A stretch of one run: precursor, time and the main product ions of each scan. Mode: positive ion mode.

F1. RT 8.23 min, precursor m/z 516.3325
MAIN PEAKS, 25-100%:
516.3290, 248.1231, 284.2908, 257.2446, 256.2602
OTHER PEAKS, 0-25%:
317.1714, 404.2011, 457.3027, 50.0004, 456.3040, 249.1295, 228.2269, 288.1194, 99.1184, 158.9587, 361.1851, 349.2498, 456.3686

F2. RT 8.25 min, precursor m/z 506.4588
MAIN PEAKS, 25-100%:
228.2309, 200.2000, 506.4545, 256.2591
OTHER PEAKS, 0-25%:
229.2360, 201.2027, 183.0735, 245.1643, 359.7468, 185.0244, 251.9414, 284.2859, 144.0684, 98.8791, 230.2411, 421.1428, 158.8786, 378.7867

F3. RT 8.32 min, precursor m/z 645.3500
MAIN PEAKS, 25-100%:
503.3695, 473.3205, 474.3331, 504.3662, 339.2154, 200.1969, 220.9314, 522.5228, 201.2021
OTHER PEAKS, 0-25%:
257.1758, 502.5048, 475.3196, 643.2306, 523.5273, 252.2066, 379.8014, 539.8146, 221.1384

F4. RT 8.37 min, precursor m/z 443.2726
MAIN PEAKS, 25-100%:
341.2350, 359.2481, 360.2498
OTHER PEAKS, 0-25%:
342.2344, 323.2252, 185.1327, 287.1369, 297.7589, 399.2391, 209.0113, 293.2696, 235.0936, 325.2492, 343.2443, 348.2475, 207.9946, 340.9297, 131.0028

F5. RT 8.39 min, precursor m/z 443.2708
MAIN PEAKS, 25-100%:
341.2343, 359.2440, 323.2259, 324.2296, 342.2411, 360.2510, 343.2328
OTHER PEAKS, 0-25%:
441.3533, 377.2467, 369.3547, 246.1225, 297.2616, 220.0574, 220.1285, 112.9914, 116.9826, 223.9009, 404.2384

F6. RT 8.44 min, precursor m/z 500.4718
MAIN PEAKS, 25-100%:
311.2929, 283.2607, 312.2965
OTHER PEAKS, 0-25%:
297.2753, 256.2579, 500.4684, 255.2310, 498.4843, 261.2757, 269.2470, 144.0991, 251.8871, 279.1143, 313.3016, 158.9635, 149.8862, 244.2251, 228.2334

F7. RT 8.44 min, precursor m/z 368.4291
MAIN PEAKS, 25-100%:
368.4244
OTHER PEAKS, 0-25%:
339.2343, 326.0415, 136.9346, 157.0285, 283.1528, 158.1045, 122.0614, 241.1978, 297.1817, 325.2591, 322.2029, 199.1210, 176.9410, 150.1274, 345.1800, 211.0919, 223.9448

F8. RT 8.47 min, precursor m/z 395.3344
MAIN PEAKS, 25-100%:
347.2281, 158.1044, 348.2238, 217.1599, 199.1586, 211.1506, 329.2208, 366.2326, 110.9734, 136.9275, 137.1324, 161.9691, 207.9422, 365.2396, 225.1606, 369.2957, 131.0826, 185.1184

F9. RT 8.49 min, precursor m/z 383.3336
MAIN PEAKS, 25-100%:
185.1307, 145.0988, 213.1589, 184.0718, 224.1591, 129.0701, 159.1144, 183.1132, 323.2927, 155.0872, 198.1455, 95.0849, 157.1007, 250.1885, 313.2044, 128.8826, 253.1893, 314.1953

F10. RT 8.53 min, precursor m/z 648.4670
MAIN PEAKS, 25-100%:
257.1737, 504.3783, 541.1548, 183.1378, 466.3413, 522.5230, 169.1086, 646.3531, 362.1679, 503.3615, 645.3380, 409.6902, 472.4497, 347.2490, 154.1310
OTHER PEAKS, 0-25%:
105.0744, 283.2434, 646.5784

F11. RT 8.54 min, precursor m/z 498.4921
MAIN PEAKS, 25-100%:
214.2159, 242.2472, 311.2959, 498.4861, 226.9522, 283.2672, 186.0970, 297.2767, 131.0845, 111.1120, 312.2995, 244.2284
OTHER PEAKS, 0-25%:
321.1365, 184.0742, 226.2516, 162.0124, 270.2507, 356.3251

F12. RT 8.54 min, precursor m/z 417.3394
MAIN PEAKS, 25-100%:
175.1467, 215.1425, 191.1064, 382.3271, 172.0883, 211.9773, 194.2038, 136.9347, 287.1262, 179.0747, 135.0837, 230.1485, 189.1291, 189.0853, 143.0577, 233.2244, 326.1567, 356.3589

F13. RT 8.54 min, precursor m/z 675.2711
MAIN PEAKS, 25-100%:
522.5195, 523.5270, 520.5020, 309.1428, 533.4840, 264.9312, 87.8711, 302.0500, 407.1398, 139.0773, 502.4837, 156.0407, 274.2775, 534.5291, 673.4036, 241.2010, 532.4797, 234.2126

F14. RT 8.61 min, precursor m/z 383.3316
MAIN PEAKS, 25-100%:
183.1132, 213.1566, 142.0768, 365.3179, 239.1799, 197.1296, 253.1960, 157.1009, 211.1470, 154.9419, 298.2318, 159.1110, 143.0838, 124.1202, 155.0830, 183.0677, 383.3322, 107.0818

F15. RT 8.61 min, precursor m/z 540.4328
MAIN PEAKS, 25-100%:
540.4249
OTHER PEAKS, 0-25%:
257.2821, 353.8849, 538.8251, 426.9618, 538.3912, 121.0330, 201.0651, 220.9339, 483.2885, 130.0640, 505.8321, 197.0775, 220.0862, 303.2885, 284.2449, 308.3284, 151.1624

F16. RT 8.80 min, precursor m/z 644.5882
MAIN PEAKS, 25-100%:
644.5793, 503.3705, 517.4842, 300.2849, 523.5380
OTHER PEAKS, 0-25%:
344.3214, 441.3757, 582.6132, 207.1317, 255.1142, 283.1042, 478.3040, 605.3956, 487.3199, 504.3618, 238.0421, 400.3796, 443.4381

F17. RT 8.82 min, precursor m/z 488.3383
MAIN PEAKS, 25-100%:
488.3327
OTHER PEAKS, 0-25%:
272.1213, 216.9202, 333.2936, 351.1931, 449.8067, 172.1172, 200.1669, 209.1348, 200.9499, 165.0929, 485.0401, 485.3336, 173.0945, 226.9496, 486.4691, 317.1999, 178.1393

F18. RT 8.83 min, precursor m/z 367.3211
MAIN PEAKS, 25-100%:
282.3340, 145.0991, 342.2447, 95.0891, 159.9836, 360.2523, 156.1353, 341.2342, 178.9951, 124.0784, 361.2496, 136.0705, 323.2219, 121.0617, 359.2404, 365.2184, 343.2102, 360.4373

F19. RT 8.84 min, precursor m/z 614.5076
MAIN PEAKS, 25-100%:
311.2942, 329.2403, 312.3248, 312.2940
OTHER PEAKS, 0-25%:
330.2466, 612.5899, 283.2672, 329.2804, 115.0864, 492.4785, 262.2577, 329.3185, 611.6050, 309.2971, 131.0824, 171.1375, 353.2124, 126.9282

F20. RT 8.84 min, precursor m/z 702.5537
MAIN PEAKS, 25-100%:
325.2719, 339.2926, 226.9479, 702.5553, 184.0711, 251.2440, 546.5311, 378.2779, 226.1143, 349.2763, 700.5136, 441.3051, 597.6158, 662.5938, 699.3977, 124.9395, 199.1326, 461.3708

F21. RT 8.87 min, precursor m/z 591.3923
MAIN PEAKS, 25-100%:
184.0691, 108.0825, 480.2722, 284.2976, 479.2632, 158.1423, 240.0980, 589.3493, 283.1632, 535.4055, 589.5678, 125.0083, 479.2812, 482.2884, 589.5280, 367.1212, 414.8314, 465.2321

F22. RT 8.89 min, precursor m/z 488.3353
MAIN PEAKS, 25-100%:
486.4814, 107.0818, 276.1515, 383.2504, 102.0645, 144.0728, 216.9169, 273.1651, 324.4023, 477.1386, 162.9453, 177.0892, 183.2130, 289.1720, 166.0907, 200.1046, 235.1448, 404.2771

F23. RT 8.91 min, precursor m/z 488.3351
MAIN PEAKS, 25-100%:
488.3315, 284.7010, 294.1276, 393.2949, 387.3222, 374.1238, 226.9460, 288.9182, 166.0881, 175.1359, 240.9105
OTHER PEAKS, 0-25%:
422.2689, 285.9071, 385.2933, 140.0452, 422.8127, 477.3383, 355.2647

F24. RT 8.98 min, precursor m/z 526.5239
MAIN PEAKS, 25-100%:
283.2613, 256.2607, 311.2930, 526.5189, 297.2791, 284.2634
OTHER PEAKS, 0-25%:
242.2479, 270.2758, 269.2408, 275.2774, 257.2674, 140.1419, 299.2977, 139.9395, 483.2232, 182.8341, 325.2987, 94.0484

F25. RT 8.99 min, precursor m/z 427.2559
MAIN PEAKS, 25-100%:
197.0088, 164.9870, 180.9812, 194.9940, 195.9978, 427.2617, 196.9743, 179.0004, 182.9944, 214.9866, 229.0013, 247.0605, 265.0704, 263.0584, 264.0577, 346.1786, 213.0031
OTHER PEAKS, 0-25%:
297.0674

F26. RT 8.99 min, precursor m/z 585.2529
MAIN PEAKS, 25-100%:
582.5489, 378.9136, 257.2886, 215.0287, 467.3835, 181.0256, 172.1039, 311.3056, 326.3039, 302.2850, 300.2747, 133.0984, 152.1422, 283.2801, 380.2118, 235.1327, 497.3643, 565.2690

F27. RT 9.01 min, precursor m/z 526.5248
MAIN PEAKS, 25-100%:
283.2614, 526.5188, 297.2796, 311.2924, 256.2603, 270.2783, 284.2641
OTHER PEAKS, 0-25%:
257.2647, 242.2470, 414.2650, 298.2778, 413.2518, 74.9703, 262.7599, 269.2554, 226.2604, 284.2884, 274.2707

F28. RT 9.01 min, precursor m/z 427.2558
MAIN PEAKS, 25-100%:
179.0013, 180.9801, 194.9955, 197.0117, 281.0681, 196.9777, 164.9849, 229.0036, 182.9934, 214.9854, 196.0049, 265.0738, 104.1101, 143.0861
OTHER PEAKS, 0-25%:
378.2709, 151.1159, 149.1298, 200.1129

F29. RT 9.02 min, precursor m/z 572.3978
MAIN PEAKS, 25-100%:
248.1253, 266.1356, 512.3701, 202.1224, 400.2443, 460.2649, 177.1262, 570.5384, 139.0772, 231.0151, 297.1782, 386.9701, 298.9466, 193.1240, 330.1810, 570.5785, 235.1267, 237.8241

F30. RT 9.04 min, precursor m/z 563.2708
MAIN PEAKS, 25-100%:
535.2684, 563.2645, 503.2448, 226.9492, 504.2454
OTHER PEAKS, 0-25%:
536.2690, 158.9651, 476.2180, 534.2443, 533.2625, 561.4121, 144.0942, 537.2777, 505.2413, 102.8899, 368.2455, 501.4573, 194.0871

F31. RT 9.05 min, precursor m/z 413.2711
MAIN PEAKS, 25-100%:
301.1426, 171.0038, 189.0152, 413.2650
OTHER PEAKS, 0-25%:
228.1790, 155.9684, 222.7823, 239.1785, 143.0837, 376.2850, 121.1029, 157.0931, 229.1625, 302.1417, 371.1711, 353.3610, 109.0625, 184.0673

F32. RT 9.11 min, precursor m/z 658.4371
MAIN PEAKS, 25-100%:
658.4286, 522.5242, 655.5602, 599.4415, 487.3280, 517.4846, 598.4062
OTHER PEAKS, 0-25%:
334.3084, 656.5119, 293.1663, 523.5266, 512.4785, 262.2505, 656.4822, 360.3252, 498.4664, 516.4805, 656.5528

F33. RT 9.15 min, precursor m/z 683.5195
MAIN PEAKS, 25-100%:
528.4797, 529.4803
OTHER PEAKS, 0-25%:
510.4624, 534.4789, 163.1469, 121.0987, 681.4218, 528.5510, 531.5117, 547.4767, 258.2253, 546.4801, 548.5378, 485.4114, 530.4874, 484.6580, 621.3300, 199.1519

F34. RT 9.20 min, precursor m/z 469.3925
MAIN PEAKS, 25-100%:
173.0631, 264.1778, 219.0934, 465.2282, 257.8157, 467.3026, 305.1486, 455.1461, 172.1146, 345.2103, 403.2987, 258.9987, 467.2682, 307.2891, 325.3925, 319.2258
OTHER PEAKS, 0-25%:
203.1835, 271.8720

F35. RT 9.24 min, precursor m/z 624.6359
MAIN PEAKS, 25-100%:
624.6310, 340.3565
OTHER PEAKS, 0-25%:
311.2941, 312.2424, 622.4573, 455.3455, 150.0911, 218.9139, 322.1644, 341.2748, 362.9263, 104.1185, 212.0934, 140.0668, 155.1056, 261.1381, 312.3057, 610.5655

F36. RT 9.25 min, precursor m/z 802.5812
MAIN PEAKS, 25-100%:
184.0730
OTHER PEAKS, 0-25%:
164.0076, 185.0767, 736.5176, 509.3508, 757.5013, 491.2559, 168.0793, 800.5875, 139.1503, 169.8287, 183.8952, 298.2599, 722.4104, 267.0920, 759.5391, 799.3710, 401.2363

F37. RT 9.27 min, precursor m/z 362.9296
MAIN PEAKS, 25-100%:
158.9647, 226.9534, 341.2303, 122.0989, 251.1776, 361.2306, 361.2534, 346.1787, 301.8737, 205.1328, 361.1903, 198.1401, 211.1485, 134.1330, 361.2831, 223.1361, 361.1282, 209.0770

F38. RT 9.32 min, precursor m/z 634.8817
MAIN PEAKS, 25-100%:
226.9494, 158.9619, 265.2681, 311.2904, 184.0752, 294.9483
OTHER PEAKS, 0-25%:
119.0825, 362.9237, 495.4326, 501.4049, 355.2599, 272.2589, 179.8235, 281.0819, 339.1614, 565.1324, 252.2411, 565.3665

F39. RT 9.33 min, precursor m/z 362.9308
MAIN PEAKS, 25-100%:
158.9649, 226.9526, 125.0751, 159.1519, 235.1269, 157.1035, 90.9782, 252.1812, 305.1345, 250.9162, 223.1481, 268.2112, 199.1578, 285.8909, 361.3061, 213.1577, 303.1470
OTHER PEAKS, 0-25%:
121.1011

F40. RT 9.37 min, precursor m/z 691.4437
MAIN PEAKS, 25-100%:
691.4379, 269.0986, 144.0194, 687.4734, 325.1557, 631.4102, 689.5060, 550.4579
OTHER PEAKS, 0-25%:
580.3116, 619.4188, 688.6067, 115.9885, 233.1760, 226.9501, 568.4769, 276.2511, 397.3452, 638.7794

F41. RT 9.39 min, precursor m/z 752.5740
MAIN PEAKS, 25-100%:
184.0735, 363.2917, 226.9479, 600.5679, 185.0727, 362.2704, 273.2247, 255.2111, 554.4835, 692.4330, 135.1175, 156.0456, 555.4805, 601.5800, 606.4014, 415.1672, 598.5649, 186.0752

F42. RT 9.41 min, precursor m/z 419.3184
MAIN PEAKS, 25-100%:
149.0204, 170.0953, 132.0858, 417.2810, 122.9750, 356.3623, 251.1237, 264.1286
OTHER PEAKS, 0-25%:
135.0027, 167.0302, 371.2479, 389.2270, 345.2132

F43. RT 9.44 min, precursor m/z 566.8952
MAIN PEAKS, 25-100%:
226.9516
OTHER PEAKS, 0-25%:
255.2284, 158.9601, 283.2586, 228.2393, 235.1325, 111.0469, 228.9640, 129.0565, 282.2807, 344.7071, 257.2629, 133.1075, 211.0601, 312.2944, 142.9436, 256.2367, 310.3062

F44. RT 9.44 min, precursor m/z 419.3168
MAIN PEAKS, 25-100%:
149.0201, 121.0286, 281.1415, 123.0757, 298.3417, 221.0551, 160.9734, 259.1325, 401.2314, 319.2002, 308.1572, 203.1830, 219.0164, 134.1030, 240.9198, 417.2364
OTHER PEAKS, 0-25%:
401.2951, 371.2633

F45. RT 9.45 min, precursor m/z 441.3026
MAIN PEAKS, 25-100%:
441.2991, 189.0150, 105.0723, 93.0749, 315.1550, 303.0773, 162.9402, 110.1057, 172.0073, 317.1638, 371.1650, 304.0406
OTHER PEAKS, 0-25%:
171.0019, 316.1622, 375.9575, 393.2556, 385.1217, 295.1451

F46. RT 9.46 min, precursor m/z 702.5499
MAIN PEAKS, 25-100%:
325.2715, 226.9486, 339.2868, 326.2746
OTHER PEAKS, 0-25%:
378.2728, 293.2861, 700.5098, 294.9424, 561.5222, 699.4666, 327.2802, 364.2620, 362.9225, 311.2571, 379.2758, 700.5800, 543.4913, 184.0689

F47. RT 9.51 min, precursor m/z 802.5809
MAIN PEAKS, 25-100%:
184.0721
OTHER PEAKS, 0-25%:
802.5716, 760.5292, 800.6218, 737.5032, 759.5313, 800.6436, 170.8851, 800.5458, 196.0728, 290.7947, 468.2571, 163.0673, 165.0953, 168.0809, 263.1376, 736.4783, 747.5362

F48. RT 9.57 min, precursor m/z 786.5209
MAIN PEAKS, 25-100%:
786.5142, 184.0721, 717.4891, 718.4913, 226.9523, 784.6114
OTHER PEAKS, 0-25%:
252.7592, 364.2681, 219.1666, 379.9133, 648.5628, 724.4607, 784.5251, 120.9630, 132.1318, 749.9900, 277.2533, 433.1530

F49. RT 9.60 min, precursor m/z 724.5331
MAIN PEAKS, 25-100%:
572.5012, 681.4863, 164.0043, 573.5197, 683.2291, 588.5345, 682.4898, 585.5110, 681.1318, 683.4980, 561.5418
OTHER PEAKS, 0-25%:
584.5256, 366.3098, 485.3331, 108.0969, 722.6180, 297.2780, 325.2630

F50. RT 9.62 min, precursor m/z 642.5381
MAIN PEAKS, 25-100%:
642.5355, 312.3264, 340.3536, 500.4734, 262.2530, 280.2621, 316.2120, 519.5010, 312.2913, 494.1362, 312.3511
OTHER PEAKS, 0-25%:
440.9580, 503.3734, 287.2409, 308.9052, 341.3665, 279.2575, 158.9586

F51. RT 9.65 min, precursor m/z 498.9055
MAIN PEAKS, 25-100%:
226.9509, 158.9623, 181.0508, 198.1460, 445.3591
OTHER PEAKS, 0-25%:
83.0326, 250.1231, 103.0901, 496.2391, 252.8830, 109.0651, 497.3814, 366.8929, 135.0435, 146.1649, 262.2546, 90.9744, 110.0684

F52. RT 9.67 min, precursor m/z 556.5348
MAIN PEAKS, 25-100%:
311.2924, 283.2628, 312.2968
OTHER PEAKS, 0-25%:
554.5521, 270.2806, 556.5314, 297.2789, 284.2962, 284.2616, 298.3104, 271.2812, 313.3013, 288.2862, 256.2622, 272.2915, 554.4620, 242.2545, 226.2507

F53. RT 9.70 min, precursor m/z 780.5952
MAIN PEAKS, 25-100%:
389.3028, 717.4921, 168.0785, 392.2896, 226.9520, 184.0690, 780.6019, 146.9800, 307.3037, 647.5659
OTHER PEAKS, 0-25%:
723.4887, 577.5465, 362.9247, 124.0872, 388.3035, 610.3438, 719.4478, 164.0135

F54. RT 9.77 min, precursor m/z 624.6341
MAIN PEAKS, 25-100%:
624.6279, 340.3537
OTHER PEAKS, 0-25%:
622.5064, 158.9635, 342.3235, 311.2923, 311.3230, 312.3004, 226.9486, 554.4609, 340.3049, 115.0777, 341.3701, 416.8629, 253.0723, 194.9001, 615.2027, 100.9864

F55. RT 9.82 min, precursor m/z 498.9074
MAIN PEAKS, 25-100%:
158.9646, 226.9505, 226.9133, 300.8827, 175.0782, 227.9571, 240.2660, 253.1357, 123.0369, 372.2262, 233.0816, 90.9762, 486.2360, 203.0585, 363.2479, 162.9377, 227.0961, 496.2206

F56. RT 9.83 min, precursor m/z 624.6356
MAIN PEAKS, 25-100%:
624.6273, 340.3580, 311.2966
OTHER PEAKS, 0-25%:
461.3677, 338.2869, 366.8853, 341.3605, 621.4211, 622.5013, 288.7838, 295.1458, 506.5537, 341.3043, 284.2648, 312.1898, 554.4515, 619.8400, 256.2437

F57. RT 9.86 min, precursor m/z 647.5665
MAIN PEAKS, 25-100%:
647.5581, 502.5547
OTHER PEAKS, 0-25%:
645.3497, 645.4961, 128.1072, 473.3222, 501.6945, 504.3786, 195.1058, 472.6662, 351.1593, 238.2080, 242.9217, 432.2391, 443.1285, 465.9273, 509.4581, 221.1589

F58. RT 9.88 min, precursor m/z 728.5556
MAIN PEAKS, 25-100%:
728.5473, 284.2910, 725.6102, 226.9489, 392.3016, 683.4845, 320.8596, 494.1754, 590.5499, 726.5615
OTHER PEAKS, 0-25%:
278.1547, 666.4738, 337.1493, 307.2991, 413.3130, 167.9878, 292.1764, 725.4966

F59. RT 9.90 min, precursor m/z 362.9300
MAIN PEAKS, 25-100%:
158.9662, 226.9489, 300.2943, 145.1035, 317.1318, 137.0952
OTHER PEAKS, 0-25%:
361.1655, 240.2657, 361.2336, 163.0798, 163.1128

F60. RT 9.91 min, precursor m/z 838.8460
MAIN PEAKS, 25-100%:
430.9106, 226.9489, 362.9266, 184.0673, 498.9074, 566.8875, 836.5375
OTHER PEAKS, 0-25%:
836.4970, 190.1697, 233.1846, 498.9448, 240.9691, 469.3531, 521.4415, 465.3557, 236.9598, 294.9404, 207.1572

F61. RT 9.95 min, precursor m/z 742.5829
MAIN PEAKS, 25-100%:
365.3077, 184.0736, 378.2809, 182.0006, 273.2516, 164.0069, 601.5543, 363.2939, 739.5292, 602.5739
OTHER PEAKS, 0-25%:
294.3078, 138.0616, 171.1101, 139.1434, 165.1110, 738.5507, 135.9825, 249.1429

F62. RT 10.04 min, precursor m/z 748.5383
MAIN PEAKS, 25-100%:
748.5333, 184.0689, 746.5032, 380.3169, 343.2248, 211.0981, 387.2603, 280.2723, 745.5652, 745.6036, 135.1162, 688.5069, 284.2957, 366.9308, 406.9430, 183.8789, 603.5281, 257.2633

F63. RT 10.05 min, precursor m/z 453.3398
MAIN PEAKS, 25-100%:
187.0359, 265.0998
OTHER PEAKS, 0-25%:
403.2186, 103.9582, 185.9750, 415.2690, 416.3560, 305.1276, 399.3022, 438.3101, 317.2068, 193.0831, 160.1169, 173.1546, 369.1859, 393.2681, 121.0639, 325.2811

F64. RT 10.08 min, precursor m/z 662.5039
MAIN PEAKS, 25-100%:
662.4949, 158.9611, 502.5029, 520.5055, 660.4769, 320.8587, 521.5178
OTHER PEAKS, 0-25%:
659.5302, 487.3332, 594.4880, 487.2673, 588.8132, 463.0551, 517.3950, 382.3713, 500.4388, 542.8589, 281.2686

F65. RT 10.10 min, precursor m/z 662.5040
MAIN PEAKS, 25-100%:
520.5087, 264.2690, 487.3366, 502.4946, 659.3526, 550.3672, 226.9790, 256.9886, 142.9315, 181.0843, 256.2584, 388.8622, 408.2579, 414.1262, 382.3730, 446.2694, 413.2564, 531.4503

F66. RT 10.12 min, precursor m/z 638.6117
MAIN PEAKS, 25-100%:
226.9489, 569.3835, 638.6092, 636.5780, 312.3240, 569.4693, 227.9547, 283.2610, 382.3641, 570.3862, 556.4697, 635.5755
OTHER PEAKS, 0-25%:
271.0294, 159.1166, 189.1427, 207.0629, 284.2655, 605.4101

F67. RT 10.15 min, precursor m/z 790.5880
MAIN PEAKS, 25-100%:
790.5801, 658.4014, 184.0737, 226.9502, 787.8817
OTHER PEAKS, 0-25%:
787.5443, 786.6337, 466.3266, 779.6650, 400.2007, 659.3944, 463.3078, 787.6368, 623.5489, 401.3037, 367.3257, 431.2679, 635.5358

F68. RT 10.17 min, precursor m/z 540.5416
MAIN PEAKS, 25-100%:
540.5355, 311.2955, 284.2916, 256.2598, 312.3009, 96.9072, 111.1183
OTHER PEAKS, 0-25%:
515.9478, 135.1231, 123.0436, 339.3812, 285.3429, 283.2598, 367.1783, 506.5129, 204.1882, 479.3531, 522.2194

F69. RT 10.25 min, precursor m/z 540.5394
MAIN PEAKS, 25-100%:
256.2633, 311.2938, 540.5384, 284.2897, 226.9491, 312.2946, 538.3220, 135.0120
OTHER PEAKS, 0-25%:
490.8210, 362.0357, 70.0543, 216.9199, 137.0627, 471.3347, 499.3800, 175.9583, 257.2630, 285.2940

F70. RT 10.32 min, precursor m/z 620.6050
MAIN PEAKS, 25-100%:
311.2919, 226.9556, 606.6146, 336.3300, 243.2033, 214.1485, 365.3275, 216.9313, 580.4633, 618.5339, 368.3866, 369.1734, 209.0939, 311.3388, 109.1020, 312.2990, 618.4095, 105.9916

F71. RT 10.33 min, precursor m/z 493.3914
MAIN PEAKS, 25-100%:
381.2558, 493.3868, 269.1340, 224.9071, 491.3130, 491.3539, 133.9901
OTHER PEAKS, 0-25%:
181.1137, 187.0367, 357.1700, 381.3952, 158.9559, 491.2738, 383.2659, 270.1526, 299.9240, 309.3698, 477.1862

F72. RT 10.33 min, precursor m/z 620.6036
MAIN PEAKS, 25-100%:
620.5944, 311.2920
OTHER PEAKS, 0-25%:
336.3246, 256.2652, 274.2742, 617.4658, 589.3144, 337.3275, 411.2532, 335.2382, 353.0359, 553.4193, 453.2289, 618.1806, 262.2495, 210.1076, 503.4771, 216.9168

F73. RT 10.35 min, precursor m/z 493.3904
MAIN PEAKS, 25-100%:
381.2576, 493.3853
OTHER PEAKS, 0-25%:
491.2857, 382.2686, 269.1365, 289.2370, 165.0546, 221.0349, 133.1170, 264.1326, 486.3860, 271.1446, 307.2090, 157.0139, 163.0678, 491.2496, 240.9235, 188.9243

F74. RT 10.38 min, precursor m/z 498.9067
MAIN PEAKS, 25-100%:
158.9642, 226.9507
OTHER PEAKS, 0-25%:
496.8553, 158.8912, 468.7744, 209.0745, 366.7521, 90.9801, 298.9156, 227.9551, 454.3446, 159.9660, 497.3210, 103.0720, 243.1049, 132.8235, 179.0990, 271.1741

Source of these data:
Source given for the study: Bryozoan and Tunicates
MS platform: maXis
Preparation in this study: Invertebrate extracts analysed by UPLC-MS/MS on a maXis instrument.
Study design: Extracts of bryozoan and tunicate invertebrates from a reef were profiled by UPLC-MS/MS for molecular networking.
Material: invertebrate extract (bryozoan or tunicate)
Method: UPLC-MS/MS, maXis
Title: Moorea Reef Invertebrate Interactions UPLC MS/MS
Keywords: SILAC, Yeast
Accession: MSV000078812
